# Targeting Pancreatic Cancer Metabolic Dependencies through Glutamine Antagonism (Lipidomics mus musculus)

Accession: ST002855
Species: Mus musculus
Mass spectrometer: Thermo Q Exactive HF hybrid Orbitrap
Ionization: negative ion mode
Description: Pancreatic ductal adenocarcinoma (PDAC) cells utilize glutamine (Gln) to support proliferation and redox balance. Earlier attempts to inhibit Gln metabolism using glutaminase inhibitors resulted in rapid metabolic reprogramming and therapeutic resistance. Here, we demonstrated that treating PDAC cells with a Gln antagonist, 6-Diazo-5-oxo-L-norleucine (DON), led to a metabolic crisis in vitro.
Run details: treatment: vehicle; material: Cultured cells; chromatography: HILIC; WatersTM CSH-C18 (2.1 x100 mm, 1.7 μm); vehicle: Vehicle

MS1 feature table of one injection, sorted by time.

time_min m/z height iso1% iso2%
15.06 639.521 5.7e4 47 -
15.06 874.617 3.5e4 - -
15.06 651.534 1.8e4 - -
15.06 970.635 1.3e4 73 -
15.06 784.583 1.3e4 - -
15.06 750.575 7.3e3 - -
15.06 395.266 7.1e3 - -
15.08 610.542 4.5e4 - -
15.08 647.585 3.3e4 56 -
15.08 723.536 2.9e4 73 -
15.08 940.662 2.6e4 - -
15.08 845.649 2.6e4 55 -
15.08 563.552 1.8e4 - -
15.08 804.592 1.7e4 - -
15.08 926.648 1.5e4 - -
15.08 834.614 1.4e4 - -
15.08 999.625 1.1e4 - -
15.08 352.255 1.1e4 - -
15.08 1028.864 8.7e3 - -
15.08 762.458 8.4e3 - -
15.08 866.557 8.1e3 - -
15.08 378.154 6.7e3 - -
15.10 665.537 5.4e4 50 -
15.10 982.635 5.1e4 43 -
15.10 711.558 4.8e4 56 -
15.10 890.604 4.0e4 56 38
15.10 917.623 3.8e4 38 -
15.10 602.529 3.5e4 - -
15.10 862.595 2.6e4 33 -
15.10 630.551 2.3e4 - -
15.10 968.619 1.5e4 65 -
15.10 842.673 1.5e4 - -
15.10 886.617 1.3e4 - -
15.10 990.634 1.3e4 61 -
15.10 1064.638 1.2e4 - -
15.10 920.598 1.1e4 - -
15.10 985.610 1.0e4 - -
15.10 972.607 1.0e4 - -
15.10 1050.623 9.7e3 - -
15.10 876.588 8.5e3 - -
15.10 870.591 8.2e3 - -
15.10 958.591 7.7e3 - -
15.10 1078.654 7.6e3 - -
15.10 754.551 7.5e3 - -
15.10 414.147 6.9e3 - -
15.13 1264.300 5.6e4 120 -
15.13 882.660 2.9e4 56 -
15.13 996.651 2.9e4 72 -
15.13 1165.767 2.2e4 68 -
15.13 908.676 2.0e4 77 -
15.13 1250.309 1.6e4 - -
15.13 697.542 9.2e3 - -
15.13 723.579 8.6e3 - -
15.13 569.230 8.5e3 - -
15.15 836.580 4.6e4 49 -
15.15 1191.783 2.9e4 84 27
15.15 699.590 2.0e4 - -
15.15 839.554 1.9e4 - -
15.15 596.546 1.2e4 - -
15.15 678.605 1.1e4 - -
15.15 1213.765 1.0e4 - -
15.15 369.127 6.5e3 - -
15.17 727.553 4.8e4 - -
15.17 854.674 3.6e4 - -
15.17 758.571 2.9e4 46 -
15.17 681.579 1.9e4 - -
15.17 655.564 1.5e4 - -
15.17 927.652 9.3e3 - -
15.17 857.558 9.2e3 - -
15.17 352.978 7.9e3 - -
15.17 898.516 7.9e3 - -
15.17 878.590 7.6e3 - -
15.19 813.539 5.9e4 - -
15.19 778.577 5.5e4 - -
15.19 659.526 5.0e4 - -
15.19 844.644 3.9e4 - -
15.19 786.520 3.7e4 - -
15.19 797.590 3.4e4 - -
15.19 892.567 3.4e4 58 -
15.19 796.549 3.0e4 - -
15.19 878.552 2.7e4 - -
15.19 863.659 2.4e4 47 -
15.19 941.667 1.8e4 - -
15.19 529.273 9.5e3 - -
15.19 508.985 8.0e3 - -
15.21 596.526 6.3e4 35 -
15.21 884.676 5.5e4 58 -
15.21 586.497 2.7e4 - -
15.23 687.579 4.7e4 - -
15.23 821.648 2.0e4 - -
15.23 599.519 1.5e4 - -
15.23 391.151 1.0e4 - -
15.23 570.347 6.8e3 - -
15.26 690.605 4.7e4 - -
15.26 871.235 4.1e4 - -
15.26 666.560 3.9e4 68 -
15.26 1029.681 3.9e4 81 -
15.26 932.625 3.4e4 50 48
15.26 676.589 2.6e4 - -
15.26 1067.910 2.5e4 - -
15.26 1117.700 2.3e4 68 -
15.26 1007.667 2.3e4 - -
15.26 1011.654 2.2e4 - -
15.26 887.686 2.1e4 - -
15.26 839.599 2.1e4 - -
15.26 1111.684 2.1e4 - -
15.26 1095.942 2.0e4 - -
15.26 925.665 1.9e4 - -
15.26 959.645 1.9e4 - -
15.26 379.269 1.9e4 - -
15.26 872.159 1.9e4 - -
15.26 772.487 1.8e4 53 -
15.26 537.365 1.7e4 - -
15.26 469.266 1.6e4 - -
15.26 641.446 1.6e4 - -
15.26 700.414 1.5e4 40 -
15.26 432.953 1.5e4 - -
15.26 737.595 1.5e4 - -
15.26 997.638 1.5e4 67 -
15.26 351.084 1.4e4 - -
15.26 421.299 1.3e4 - -
15.26 841.570 1.2e4 - -
15.26 702.599 1.2e4 - -
15.26 484.213 1.1e4 - -
15.26 709.562 8.5e3 - -
15.26 843.652 8.0e3 - -
15.26 536.370 7.8e3 - -
15.26 565.348 7.1e3 - -
15.29 815.554 4.0e4 65 -
15.29 786.503 3.9e4 61 -
15.29 781.595 3.6e4 - -
15.29 393.294 3.3e4 - -
15.29 1012.657 2.7e4 - -
15.29 768.593 2.7e4 - -
15.29 886.655 2.6e4 40 -
15.29 1038.672 2.5e4 - -
15.29 894.582 2.5e4 - -
15.29 407.283 2.4e4 - -
15.29 793.572 2.4e4 - -
15.29 969.669 2.3e4 - -
15.29 877.629 2.3e4 - -
15.29 788.535 2.3e4 - -
15.29 789.538 2.3e4 - -
15.29 798.564 1.9e4 - -
15.29 697.439 1.7e4 - -
15.29 905.606 1.6e4 - -
15.29 982.675 1.6e4 - -
15.29 635.526 1.6e4 - -
15.29 630.369 1.4e4 - -
15.29 916.638 1.3e4 - -
15.29 718.575 1.2e4 - -
15.29 554.371 1.0e4 - -
15.29 501.135 1.0e4 - -
15.29 441.287 8.8e3 - -
15.29 1001.808 8.6e3 - -
15.29 389.291 6.9e3 - -
15.32 995.667 5.2e4 - -
15.32 906.609 3.3e4 47 -
15.32 860.640 2.8e4 - -
15.32 861.670 1.8e4 - -
15.32 521.276 1.7e4 - -
15.32 943.652 1.6e4 - -
15.32 579.411 1.4e4 - -
15.32 565.439 1.3e4 - -
15.32 782.570 1.2e4 - -
15.32 727.484 1.1e4 - -
15.32 412.217 1.1e4 - -
15.32 379.156 7.6e3 - -
15.34 713.573 2.8e4 - -
15.34 926.688 2.6e4 - -
15.34 473.177 1.1e4 - -
15.34 586.328 8.4e3 - -
15.36 838.595 3.6e4 - -
15.36 371.066 2.5e4 - -
15.36 864.610 1.3e4 - -
15.36 587.482 1.2e4 - -
15.36 391.430 9.3e3 - -
15.36 683.506 9.2e3 - -
15.36 593.161 9.1e3 - -
15.36 760.622 9.0e3 - -
15.36 561.487 7.7e3 - -
15.38 637.542 5.6e4 - -
15.38 706.527 3.9e4 - -
15.38 766.378 2.2e4 - -
15.38 1099.256 1.8e4 - -
15.38 1098.257 1.3e4 - -
15.38 1083.240 9.7e3 74 103
15.41 409.405 2.2e4 - -
15.41 410.162 7.5e3 - -
15.43 873.643 5.0e4 - -
15.43 1338.317 4.8e4 116 -
15.43 370.245 8.4e3 - -
15.46 798.603 5.6e4 43 -
15.46 848.619 3.6e4 - -
15.46 638.545 2.3e4 - -
15.46 825.620 8.2e3 - -
15.46 374.992 6.9e3 - -
15.48 1037.713 2.6e4 - -
15.50 876.682 6.3e4 52 -
15.50 849.664 4.8e4 - -
15.50 668.657 3.7e4 62 -
15.50 926.684 2.7e4 - -
15.50 742.576 2.3e4 - -
15.50 1023.698 1.6e4 68 -
15.50 695.595 1.6e4 - -
15.50 788.501 8.7e3 - -
15.52 850.666 6.2e4 - -
15.52 823.647 4.8e4 - -
15.52 789.477 3.3e4 - -
15.52 393.172 2.3e4 - -
15.52 381.009 2.0e4 - -
15.52 927.652 1.9e4 - -
15.52 434.981 1.5e4 - -
15.52 523.190 1.2e4 - -
15.52 375.985 9.3e3 - -
15.52 363.257 8.9e3 - -
15.52 469.318 8.8e3 - -
15.52 534.284 8.6e3 - -
15.52 382.377 8.6e3 - -
15.52 370.170 8.3e3 - -
15.52 424.952 7.6e3 - -
15.55 691.552 5.2e4 38 -
15.55 727.569 3.1e4 - -
15.55 387.026 2.4e4 - -
15.55 426.982 1.9e4 - -
15.55 770.608 1.8e4 66 -
15.55 440.998 1.8e4 - -
15.55 968.674 1.7e4 - -
15.55 726.481 1.5e4 - -
15.55 621.459 1.2e4 - -
15.55 531.000 9.5e3 - -
15.55 583.246 9.3e3 - -
15.55 443.973 7.5e3 - -
15.55 414.147 7.2e3 - -
15.58 782.608 6.5e4 - -
15.58 858.660 4.7e4 - -
15.58 736.611 4.2e4 52 -
15.58 744.592 4.1e4 52 -
15.58 650.573 3.3e4 - -
15.58 653.549 1.8e4 - -
15.58 899.724 1.6e4 - -
15.58 698.911 1.2e4 - -
15.58 369.127 1.1e4 - -
15.58 641.537 1.1e4 - -
15.58 569.230 1.0e4 - -
15.58 523.001 7.3e3 - -
15.60 702.616 5.5e4 38 -
15.60 778.567 5.3e4 58 -
15.60 730.637 1.2e4 - -
15.60 600.533 1.1e4 - -
15.60 762.458 9.6e3 - -
15.60 457.988 8.0e3 - -
15.62 941.695 6.5e4 60 -
15.62 846.680 3.8e4 - -
15.62 663.557 2.1e4 - -
15.62 733.611 8.4e3 - -
15.62 695.313 7.8e3 - -
15.62 523.257 7.3e3 - -
15.62 723.537 6.7e3 - -
15.64 627.551 3.5e4 - -
15.64 628.524 9.4e3 - -
15.64 610.562 8.6e3 - -
15.67 837.635 2.7e4 35 -
15.67 790.479 1.5e4 - -
15.67 625.542 1.2e4 - -
15.69 942.678 3.3e4 56 -
15.69 863.650 2.7e4 45 -
15.69 624.577 1.9e4 - -
15.69 928.663 1.7e4 87 -
15.69 889.666 1.7e4 51 -
15.69 968.695 1.6e4 63 -
15.69 661.542 1.2e4 - -
15.69 601.526 1.0e4 - -
15.69 918.635 7.9e3 - -
15.71 1413.339 5.0e4 109 86
15.71 1412.338 3.3e4 - -
15.71 912.708 2.5e4 - -
15.71 693.569 2.4e4 - -
15.71 836.633 2.0e4 - -
15.71 784.668 2.0e4 - -
15.71 910.690 1.3e4 - -
15.71 862.647 1.1e4 - -
15.73 713.574 1.9e4 51 -
15.73 1173.275 1.5e4 - -
15.73 627.521 1.5e4 - -
15.73 1171.276 1.1e4 99 -
15.76 700.603 5.6e4 - -
15.76 630.561 4.4e4 - -
15.76 655.608 2.7e4 - -
15.76 702.599 1.7e4 - -
15.78 701.607 6.4e4 38 -
15.78 782.608 5.7e4 51 -
15.78 423.421 5.6e4 37 -
15.78 707.640 4.9e4 - -
15.78 637.590 3.8e4 36 -
15.78 627.562 3.6e4 38 48
15.78 689.574 3.0e4 52 -
15.78 838.595 2.0e4 - -
15.78 841.570 1.5e4 - -
15.78 646.615 1.3e4 - -
15.78 651.913 1.1e4 - -
15.78 808.624 1.0e4 - -
15.78 806.599 7.9e3 - -
15.80 888.716 5.1e4 - -
15.80 749.589 5.0e4 60 -
15.80 670.572 3.4e4 55 -
15.80 674.587 3.2e4 - -
15.80 698.631 3.1e4 - -
15.80 1032.758 3.0e4 - -
15.80 842.674 2.2e4 - -
15.80 792.582 2.0e4 - -
15.80 731.584 1.8e4 - -
15.80 938.694 1.6e4 - -
15.80 682.627 9.1e3 - -
15.80 716.594 8.1e3 - -
15.80 971.644 7.2e3 - -
15.82 663.558 4.2e4 49 -
15.82 732.591 3.2e4 - -
15.82 862.711 2.9e4 - -
15.82 850.634 8.3e3 - -
15.84 691.553 5.2e4 - -
15.84 624.558 4.1e4 47 -
15.84 642.561 4.1e4 - -
15.84 687.558 4.1e4 - -
15.84 928.703 4.0e4 68 -
15.84 708.543 3.5e4 - -
15.84 681.524 3.0e4 - -
15.84 614.529 2.3e4 - -
15.84 713.594 1.8e4 - -
15.84 731.617 7.9e3 - -
15.86 721.611 4.2e4 51 -
15.86 840.611 4.0e4 48 -
15.86 718.636 2.1e4 - -
15.86 866.626 1.7e4 81 -
15.86 843.586 1.7e4 - -
15.86 730.648 1.1e4 - -
15.86 816.567 9.5e3 - -
15.86 794.562 8.7e3 - -
15.86 807.627 8.2e3 - -
15.88 902.686 4.6e4 41 -
15.88 1031.697 3.8e4 - -
15.88 1069.926 2.7e4 - -
15.88 935.724 2.0e4 - -
15.88 999.654 2.0e4 - -
15.88 852.608 1.1e4 - -
15.88 718.574 1.1e4 - -
15.88 560.248 1.1e4 - -
15.88 687.579 1.0e4 - -
15.88 765.626 1.0e4 - -
15.88 659.548 9.9e3 - -
15.88 840.567 9.2e3 - -
15.88 825.619 8.9e3 - -
15.88 441.288 8.0e3 - -
15.88 394.295 7.3e3 - -
15.88 418.326 7.0e3 - -
15.88 809.582 6.9e3 - -
15.88 378.154 6.6e3 - -
15.91 1105.701 3.2e4 - -
15.91 934.641 3.2e4 65 -
15.91 517.393 2.7e4 - -
15.91 1014.674 2.1e4 - -
15.91 1009.682 2.0e4 - -
15.91 961.660 1.9e4 - -
15.91 716.632 1.6e4 - -
15.91 1091.685 1.5e4 - -
15.91 407.283 1.4e4 - -
15.91 453.304 1.3e4 - -
15.91 421.299 1.2e4 - -
15.91 446.357 1.2e4 - -
15.91 1041.692 1.1e4 - -
15.91 831.542 1.1e4 - -
15.91 931.712 1.0e4 - -
15.91 494.222 1.0e4 - -
15.91 683.506 9.1e3 - -
15.91 521.370 8.5e3 - -
15.91 802.606 8.4e3 - -
15.91 519.390 8.3e3 - -
15.91 729.565 6.6e3 - -
15.93 715.589 1.6e4 - -
15.93 377.158 1.4e4 - -
15.93 879.606 8.1e3 - -
15.93 733.585 8.1e3 - -
15.93 447.219 7.4e3 - -
15.95 613.542 4.5e4 - -
15.95 1486.356 3.7e4 123 -
15.95 689.573 2.7e4 46 -
15.95 641.537 2.0e4 - -
15.95 631.508 1.6e4 - -
15.95 459.327 6.7e3 - -
15.97 615.513 4.3e4 41 -
15.97 693.568 3.6e4 - -
15.97 625.542 3.3e4 - -
15.97 651.558 1.9e4 39 -
15.97 710.558 1.8e4 - -
15.97 683.540 1.8e4 - -
15.97 391.152 1.1e4 - -
15.97 926.624 8.8e3 - -
15.97 493.365 7.3e3 - -
15.97 412.217 6.6e3 - -
16.00 697.611 5.2e4 - -
